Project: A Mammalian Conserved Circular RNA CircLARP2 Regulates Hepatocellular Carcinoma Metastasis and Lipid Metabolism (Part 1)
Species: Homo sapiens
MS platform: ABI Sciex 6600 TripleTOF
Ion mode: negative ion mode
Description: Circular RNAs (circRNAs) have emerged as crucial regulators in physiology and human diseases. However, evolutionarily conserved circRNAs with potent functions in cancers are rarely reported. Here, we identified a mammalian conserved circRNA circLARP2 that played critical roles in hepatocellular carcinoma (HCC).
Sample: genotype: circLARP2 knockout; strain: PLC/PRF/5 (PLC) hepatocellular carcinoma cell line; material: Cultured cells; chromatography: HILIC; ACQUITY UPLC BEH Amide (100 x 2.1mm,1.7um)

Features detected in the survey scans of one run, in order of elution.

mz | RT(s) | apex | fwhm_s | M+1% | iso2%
991.4872 | 467 | 3.1e5 | 10 | 50 | -
874.5923 | 467 | 1.7e5 | 5 | - | -
339.2009 | 467 | 1.2e5 | 11 | - | -
720.8977 | 467 | 1.1e5 | 5 | - | -
917.4833 | 468 | 9.1e5 | 10 | 44 | 16
923.5001 | 468 | 9.0e5 | 11 | 58 | -
1494.0573 | 468 | 2.7e5 | 3 | - | -
834.5183 | 468 | 2.3e5 | 12 | 65 | -
864.4612 | 468 | 1.8e5 | 6 | - | -
301.9322 | 468 | 1.7e5 | 8 | - | -
913.4721 | 468 | 1.5e5 | 8 | - | -
1134.6450 | 468 | 1.4e5 | 7 | - | -
849.4949 | 469 | 1.1e6 | 10 | 53 | 14
1462.0630 | 469 | 1.0e6 | 6 | 81 | 37
734.4777 | 469 | 8.5e5 | 6 | 43 | -
985.4711 | 469 | 4.3e5 | 11 | 48 | -
736.5271 | 469 | 4.3e5 | 8 | 43 | -
1530.0490 | 469 | 3.6e5 | 6 | 97 | 75
766.5264 | 469 | 3.2e5 | 10 | - | -
871.4853 | 469 | 3.1e5 | 8 | 45 | -
763.5141 | 469 | 2.6e5 | 13 | - | -
719.1933 | 469 | 2.4e5 | 9 | - | -
845.4834 | 469 | 2.2e5 | 10 | - | -
803.4987 | 469 | 2.0e5 | 10 | - | -
709.5084 | 470 | 8.2e5 | 9 | 47 | 44
1066.6559 | 470 | 7.5e5 | 8 | 48 | 23
1380.8040 | 470 | 4.8e5 | 8 | 68 | 33
660.4652 | 470 | 3.0e5 | 8 | - | -
771.5038 | 470 | 2.5e5 | 10 | - | -
901.5046 | 470 | 2.2e5 | 9 | - | -
564.4048 | 470 | 1.7e5 | 8 | - | -
233.1550 | 470 | 1.1e5 | 28 | - | -
890.5197 | 471 | 5.9e5 | 10 | 49 | -
820.5733 | 471 | 4.1e5 | 9 | 48 | -
1497.0697 | 471 | 2.9e5 | 5 | - | -
958.5064 | 471 | 2.3e5 | 6 | - | -
804.5082 | 471 | 2.0e5 | 8 | - | -
939.4714 | 471 | 1.8e5 | 9 | - | -
1020.6521 | 471 | 1.6e5 | 9 | - | -
377.2739 | 471 | 1.0e5 | 13 | - | -
831.5059 | 472 | 9.2e5 | 7 | 54 | -
778.5158 | 472 | 2.4e5 | 5 | - | -
410.3649 | 472 | 1.5e5 | 6 | - | -
882.4825 | 472 | 1.2e5 | 7 | - | -
840.5049 | 472 | 1.0e5 | 10 | - | -
1397.0361 | 473 | 4.7e5 | 5 | 85 | -
1465.0245 | 473 | 2.4e5 | 6 | - | -
813.4933 | 475 | 3.3e5 | 10 | 63 | -
230.9560 | 475 | 3.3e5 | 23 | - | -
738.5098 | 475 | 1.3e5 | 6 | - | -
832.5811 | 476 | 6.8e5 | 7 | 51 | -
926.4632 | 476 | 5.6e5 | 6 | 62 | -
852.4586 | 476 | 5.5e5 | 6 | 38 | -
712.4709 | 476 | 5.5e5 | 7 | 38 | 34
920.4463 | 476 | 5.0e5 | 8 | 52 | -
988.4332 | 476 | 3.4e5 | 6 | 52 | -
1467.9881 | 476 | 3.3e5 | 5 | 54 | -
780.4585 | 476 | 3.0e5 | 6 | - | -
946.5754 | 476 | 2.9e5 | 6 | - | -
994.4497 | 476 | 2.0e5 | 4 | - | -
806.4619 | 476 | 1.6e5 | 6 | - | -
1056.4204 | 476 | 1.5e5 | 4 | - | -
875.4610 | 476 | 1.3e5 | 9 | - | -
774.4656 | 476 | 1.2e5 | 4 | - | -
1400.0000 | 477 | 5.2e5 | 5 | 86 | 41
769.5050 | 477 | 1.9e5 | 7 | - | -
848.4461 | 477 | 1.5e5 | 4 | - | -
837.4840 | 477 | 1.0e5 | 4 | - | -
940.5704 | 478 | 7.6e5 | 7 | 71 | 18
794.5581 | 478 | 4.1e5 | 8 | 53 | -
1258.7378 | 478 | 2.3e5 | 5 | - | -
1257.7349 | 478 | 1.8e5 | 6 | - | -
722.8667 | 478 | 1.7e5 | 5 | - | -
975.5271 | 479 | 3.3e5 | 6 | 53 | -
868.5743 | 479 | 2.9e5 | 5 | - | -
1423.0543 | 480 | 5.8e5 | 6 | 95 | 39
1011.4866 | 480 | 3.1e5 | 8 | 50 | -
1491.0432 | 480 | 2.9e5 | 6 | 86 | -
810.5315 | 480 | 2.6e5 | 8 | 55 | -
875.5110 | 481 | 1.1e6 | 7 | 44 | 11
735.5244 | 481 | 8.7e5 | 8 | - | -
949.5152 | 481 | 6.7e5 | 8 | 40 | -
943.4994 | 481 | 6.2e5 | 8 | 49 | -
916.5352 | 481 | 5.2e5 | 12 | 63 | -
803.5110 | 481 | 4.8e5 | 8 | 42 | 43
898.5636 | 481 | 3.1e5 | 9 | 74 | -
762.5439 | 481 | 2.7e5 | 6 | - | -
1549.1014 | 481 | 2.5e5 | 5 | 89 | -
732.5243 | 481 | 2.2e5 | 16 | - | -
897.5031 | 481 | 2.1e5 | 6 | - | -
829.5140 | 481 | 2.1e5 | 6 | - | -
1017.5023 | 481 | 1.8e5 | 7 | - | -
984.5231 | 481 | 1.6e5 | 7 | - | -
1514.0953 | 482 | 7.1e5 | 6 | 98 | 46
792.5426 | 482 | 4.8e5 | 8 | - | -
845.5347 | 482 | 4.6e5 | 19 | 66 | -
1582.0789 | 482 | 3.0e5 | 6 | 91 | -
745.9284 | 482 | 2.8e5 | 8 | - | -
737.5230 | 483 | 2.5e5 | 8 | - | -
686.4802 | 483 | 2.3e5 | 9 | - | -
311.2961 | 483 | 2.0e5 | 5 | - | -
1576.0628 | 483 | 1.3e5 | 4 | - | -
526.4489 | 484 | 2.4e5 | 7 | - | -
1424.7897 | 484 | 2.1e5 | 6 | - | -
756.4832 | 484 | 1.3e5 | 4 | - | -
1449.0674 | 485 | 9.9e5 | 6 | 91 | 47
1517.0566 | 485 | 5.9e5 | 6 | 69 | 28
828.4832 | 485 | 3.0e5 | 8 | - | -
760.5165 | 485 | 2.6e5 | 10 | - | -
793.5461 | 485 | 2.5e5 | 15 | - | -
1585.0455 | 485 | 2.1e5 | 6 | 77 | -
689.5274 | 485 | 1.2e5 | 9 | - | -
337.3122 | 486 | 2.2e5 | 8 | - | -
924.5790 | 486 | 1.6e5 | 8 | - | -
689.4458 | 486 | 1.3e5 | 5 | - | -
863.5010 | 486 | 1.2e5 | 4 | - | -
1452.0284 | 487 | 9.0e5 | 6 | 106 | 48
878.4740 | 487 | 5.1e5 | 9 | 48 | 24
946.4615 | 487 | 3.9e5 | 11 | 49 | -
1520.0191 | 487 | 3.8e5 | 7 | 90 | 42
706.4689 | 487 | 3.5e5 | 6 | 52 | -
748.8945 | 487 | 2.6e5 | 7 | 43 | -
765.5049 | 487 | 2.5e5 | 6 | - | -
972.5912 | 487 | 1.6e5 | 7 | - | -
1588.0095 | 487 | 1.6e5 | 6 | - | -
339.2008 | 487 | 9.9e4 | 7 | - | -
738.4843 | 488 | 5.4e5 | 8 | 43 | 51
858.5955 | 488 | 5.2e5 | 5 | 54 | -
952.4781 | 488 | 3.7e5 | 9 | 63 | -
763.5638 | 488 | 3.6e5 | 6 | 52 | -
1014.4485 | 488 | 2.2e5 | 11 | - | -
764.5261 | 488 | 1.5e5 | 5 | - | -
748.1554 | 488 | 1.2e5 | 6 | - | -
837.5493 | 488 | 1.0e5 | 7 | - | -
922.4866 | 489 | 1.5e5 | 9 | - | -
896.5406 | 489 | 1.4e5 | 10 | - | -
854.4979 | 490 | 4.9e5 | 9 | 52 | -
1561.0346 | 490 | 4.8e5 | 7 | 109 | 69
1055.4665 | 490 | 3.3e5 | 6 | 41 | -
1537.0372 | 490 | 3.0e5 | 6 | 83 | -
1629.0225 | 490 | 2.8e5 | 4 | 62 | -
915.4801 | 490 | 2.3e5 | 4 | 81 | -
891.4796 | 490 | 1.0e5 | 8 | - | -
734.4840 | 491 | 8.9e5 | 14 | 46 | -
993.4970 | 491 | 8.4e5 | 6 | 45 | -
987.4799 | 491 | 4.9e5 | 6 | 51 | -
1153.7247 | 491 | 4.0e5 | 6 | 46 | -
866.5196 | 491 | 3.1e5 | 7 | 55 | -
1692.0486 | 491 | 2.4e5 | 5 | 76 | -
969.4961 | 491 | 2.3e5 | 5 | 64 | -
1009.4757 | 491 | 1.1e5 | 15 | - | -
901.5105 | 492 | 9.6e5 | 9 | 55 | -
758.5441 | 492 | 4.2e5 | 9 | 39 | 60
712.5392 | 492 | 2.7e5 | 7 | - | -
738.5140 | 492 | 2.4e5 | 7 | - | -
1061.4832 | 492 | 2.2e5 | 5 | - | -
1718.0598 | 492 | 2.0e5 | 13 | 81 | -
806.5383 | 492 | 1.9e5 | 7 | - | -
963.4791 | 492 | 1.7e5 | 6 | - | -
710.4793 | 492 | 1.1e5 | 5 | - | -
782.5584 | 494 | 7.7e5 | 7 | 57 | -
1095.6829 | 494 | 2.1e5 | 4 | - | -
1631.0347 | 494 | 1.5e5 | 9 | - | -
1742.0626 | 495 | 2.2e5 | 8 | 98 | -
1564.0503 | 495 | 2.0e5 | 8 | - | -
1546.0385 | 495 | 1.5e5 | 4 | - | -
839.5090 | 495 | 1.4e5 | 11 | - | -
778.5648 | 496 | 4.2e5 | 5 | 46 | -
1369.8073 | 496 | 2.5e5 | 5 | - | -
1655.0445 | 496 | 1.9e5 | 8 | 139 | 64
840.5094 | 496 | 1.4e5 | 20 | - | -
1504.0630 | 497 | 4.2e5 | 16 | - | -
552.4648 | 497 | 3.9e5 | 6 | - | -
1478.0487 | 497 | 3.1e5 | 11 | 94 | -
693.4730 | 497 | 2.4e5 | 7 | - | -
645.4527 | 497 | 2.0e5 | 12 | - | -
968.5084 | 497 | 2.0e5 | 8 | - | -
657.4998 | 497 | 1.7e5 | 5 | - | -
774.9225 | 497 | 1.6e5 | 8 | - | -
1462.0157 | 497 | 1.4e5 | 10 | - | -
712.4942 | 497 | 1.0e5 | 15 | - | -
1613.0690 | 498 | 9.5e5 | 8 | 124 | 57
1587.0518 | 498 | 5.4e5 | 11 | 91 | -
759.5206 | 498 | 3.5e5 | 5 | - | -
1617.0316 | 498 | 1.3e5 | 7 | - | -
874.5635 | 499 | 9.5e5 | 21 | 57 | 20
1768.0810 | 499 | 7.6e5 | 6 | 106 | 46
1054.6578 | 499 | 4.0e5 | 7 | 72 | -
1681.0564 | 499 | 3.3e5 | 11 | 116 | 63
1618.0274 | 499 | 2.4e5 | 5 | - | -
1790.0611 | 499 | 1.9e5 | 5 | 130 | -
634.4467 | 499 | 1.6e5 | 7 | - | -
1019.5122 | 500 | 1.0e6 | 12 | 51 | 20
1013.4960 | 500 | 8.5e5 | 8 | 53 | -
1087.4991 | 500 | 3.4e5 | 11 | 38 | -
789.5402 | 500 | 2.9e5 | 8 | - | -
941.4936 | 500 | 2.7e5 | 14 | 80 | -
893.5385 | 500 | 2.4e5 | 11 | - | -
967.4961 | 500 | 2.1e5 | 11 | - | -
311.0204 | 500 | 1.9e5 | 13 | - | -
